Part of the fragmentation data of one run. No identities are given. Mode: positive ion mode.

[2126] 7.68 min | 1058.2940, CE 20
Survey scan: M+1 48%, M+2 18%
<peaks>
> 221.0856   559
> 281.0529   705
> 282.0536   542
> 283.0479   452
> 355.0696   999
> 356.0663   541
> 357.0688   674
> 358.0670   304
> 431.0841   354
> 1058.3060   520
</peaks>

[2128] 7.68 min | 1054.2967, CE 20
<peaks>
> 147.0651   133
> 221.0859   421
> 281.0507   639
> 341.0160   244
> 355.0696   999
> 356.0717   266
> 415.0400   122
> 429.0894   312
> 503.1059   177
> 1054.2974   302
</peaks>

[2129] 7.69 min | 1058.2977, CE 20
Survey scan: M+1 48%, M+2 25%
<peaks>
> 221.0842   628
> 281.0536   723
> 282.0531   425
> 341.0233   277
> 355.0705   999
> 356.0711   605
> 357.0695   867
> 431.0923   326
> 1056.2947   281
> 1058.3057   532
</peaks>

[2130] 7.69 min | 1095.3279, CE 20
<peaks>
> 126.2890   999
> 886.7032   523
> 1075.9821   500
</peaks>

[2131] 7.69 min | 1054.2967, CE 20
<peaks>
> 221.0853   440
> 281.0519   628
> 282.0534   147
> 295.1037   138
> 341.0186   251
> 355.0700   999
> 356.0699   270
> 429.0885   373
> 503.1071   216
> 1054.3000   385
</peaks>

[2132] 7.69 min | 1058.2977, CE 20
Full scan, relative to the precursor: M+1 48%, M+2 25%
<peaks>
> 221.0854   597
> 281.0519   819
> 282.0510   421
> 283.0482   453
> 355.0719   999
> 356.0710   545
> 357.0694   838
> 429.0892   394
> 431.0828   333
> 1058.2992   499
</peaks>

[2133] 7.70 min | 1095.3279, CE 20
<peaks>
> 449.3681   370
> 980.7120   290
> 1024.2043   612
> 1095.3207   999
</peaks>

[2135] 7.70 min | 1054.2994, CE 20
<peaks>
> 147.0655   142
> 221.0850   407
> 281.0525   625
> 341.0194   251
> 355.0712   999
> 356.0702   249
> 429.0883   375
> 430.0885   122
> 503.1083   182
> 1054.2938   248
</peaks>

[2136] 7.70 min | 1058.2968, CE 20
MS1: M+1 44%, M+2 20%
<peaks>
> 221.0860   432
> 222.0841   247
> 281.0512   971
> 282.0504   356
> 283.0495   340
> 355.0724   999
> 356.0721   622
> 357.0686   678
> 429.0885   224
> 1058.3088   406
</peaks>

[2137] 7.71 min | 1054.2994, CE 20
<peaks>
> 207.0322   122
> 221.0849   521
> 281.0519   664
> 282.0538   133
> 341.0191   281
> 355.0700   999
> 356.0711   278
> 429.0903   397
> 503.1041   307
> 1054.2948   370
</peaks>

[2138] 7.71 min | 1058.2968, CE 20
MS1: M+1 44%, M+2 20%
<peaks>
> 221.0853   750
> 281.0523   699
> 282.0504   400
> 283.0498   340
> 341.0147   321
> 355.0690   999
> 356.0724   618
> 357.0689   690
> 431.0868   371
> 1058.3063   438
</peaks>

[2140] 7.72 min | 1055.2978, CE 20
<peaks>
> 207.0334   203
> 221.0842   507
> 281.0513   707
> 282.0511   215
> 341.0164   261
> 355.0699   999
> 356.0691   377
> 429.0880   431
> 503.1072   192
> 1055.2996   316
</peaks>

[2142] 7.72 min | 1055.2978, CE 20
<peaks>
> 221.0850   517
> 281.0517   664
> 282.0519   161
> 295.1003   164
> 341.0163   315
> 355.0702   999
> 356.0688   329
> 429.0900   344
> 503.1064   199
> 1055.2969   311
</peaks>

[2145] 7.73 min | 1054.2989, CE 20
<peaks>
> 207.0318   129
> 221.0824   369
> 281.0520   514
> 295.1019   129
> 341.0189   225
> 355.0694   999
> 356.0701   275
> 429.0890   280
> 503.1068   171
> 1054.2965   240
</peaks>

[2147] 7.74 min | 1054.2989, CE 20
<peaks>
> 207.0322   139
> 221.0844   454
> 281.0514   628
> 282.0509   168
> 341.0184   207
> 355.0704   999
> 356.0703   273
> 429.0904   337
> 503.1074   222
> 1054.2954   311
</peaks>

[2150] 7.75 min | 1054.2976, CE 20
<peaks>
> 147.0633   134
> 221.0857   439
> 281.0507   559
> 341.0171   281
> 355.0686   999
> 356.0685   227
> 415.0375   125
> 429.0908   410
> 430.0895   126
> 1054.3020   317
</peaks>

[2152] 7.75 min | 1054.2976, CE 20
<peaks>
> 221.0853   381
> 281.0519   530
> 295.1035   160
> 341.0183   206
> 355.0702   999
> 356.0736   274
> 357.0717   169
> 429.0859   368
> 503.1043   155
> 1054.3087   180
</peaks>

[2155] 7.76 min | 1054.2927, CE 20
<peaks>
> 221.0847   310
> 281.0527   760
> 282.0463   157
> 341.0257   428
> 355.0731   999
> 356.0720   380
> 429.0793   203
> 429.0984   236
> 503.1124   285
> 1054.2805   174
</peaks>

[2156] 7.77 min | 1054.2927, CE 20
<peaks>
> 221.0772   614
> 221.0891   205
> 281.0545   999
> 295.1074   221
> 341.0220   242
> 355.0726   863
> 356.0728   361
> 429.0899   316
> 430.0963   207
> 1054.2814   855
</peaks>

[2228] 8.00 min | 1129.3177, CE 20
<peaks>
> 221.0832   616
> 281.0484   539
> 282.0528   217
> 341.0219   255
> 355.0703   999
> 356.0764   193
> 357.0695   145
> 429.0908   589
> 430.0906   310
> 1129.3202   364
</peaks>

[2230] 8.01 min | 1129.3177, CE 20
<peaks>
> 207.0335   151
> 221.0859   540
> 281.0508   559
> 341.0194   406
> 355.0687   999
> 356.0728   375
> 357.0632   136
> 429.0884   744
> 430.0894   278
> 1129.3158   383
</peaks>

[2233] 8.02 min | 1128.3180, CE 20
<peaks>
> 221.0849   576
> 281.0515   524
> 281.0648   193
> 295.1061   157
> 341.0196   415
> 355.0701   999
> 356.0702   207
> 429.0872   909
> 430.0894   220
> 1128.3171   468
</peaks>

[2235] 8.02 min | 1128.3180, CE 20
<peaks>
> 221.0850   460
> 281.0518   532
> 295.1027   186
> 341.0174   329
> 355.0691   999
> 356.0605   160
> 429.0898   678
> 430.0915   206
> 503.1042   121
> 1128.3115   385
</peaks>

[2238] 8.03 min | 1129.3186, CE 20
<peaks>
> 207.0322   153
> 221.0851   493
> 281.0510   541
> 341.0175   309
> 355.0690   999
> 356.0720   265
> 429.0894   817
> 430.0908   351
> 503.1068   149
> 1129.3162   403
</peaks>

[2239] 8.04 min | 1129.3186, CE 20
<peaks>
> 221.0844   709
> 281.0503   596
> 341.0194   347
> 355.0695   999
> 356.0707   351
> 357.0650   153
> 429.0868   817
> 430.0861   373
> 503.1094   172
> 1129.3110   674
</peaks>

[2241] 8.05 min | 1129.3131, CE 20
<peaks>
> 221.0848   522
> 281.0511   530
> 295.1031   164
> 341.0171   285
> 355.0683   999
> 356.0699   338
> 429.0870   819
> 430.0902   298
> 431.0866   173
> 1129.3055   492
</peaks>

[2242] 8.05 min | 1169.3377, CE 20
<peaks>
> 1169.3256   999
</peaks>

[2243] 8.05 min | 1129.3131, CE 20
<peaks>
> 221.0830   569
> 281.0517   531
> 282.0529   153
> 341.0183   380
> 355.0692   999
> 356.0698   313
> 429.0863   807
> 430.0911   312
> 431.0871   177
> 1129.3085   423
</peaks>

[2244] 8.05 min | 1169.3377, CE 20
<peaks>
> 1169.3358   999
</peaks>

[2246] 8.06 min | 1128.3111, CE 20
<peaks>
> 221.0842   501
> 281.0523   518
> 295.1041   188
> 341.0179   300
> 355.0689   999
> 356.0713   280
> 429.0870   769
> 430.0902   218
> 503.1067   201
> 1128.3097   446
</peaks>

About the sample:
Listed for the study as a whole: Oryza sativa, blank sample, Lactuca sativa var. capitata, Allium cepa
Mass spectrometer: Waters Xevo G2 Q-Tof
Sample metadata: organism: Ananas comosus; tissue: fruit storage parenchyma(fruit flesh)
Dataset: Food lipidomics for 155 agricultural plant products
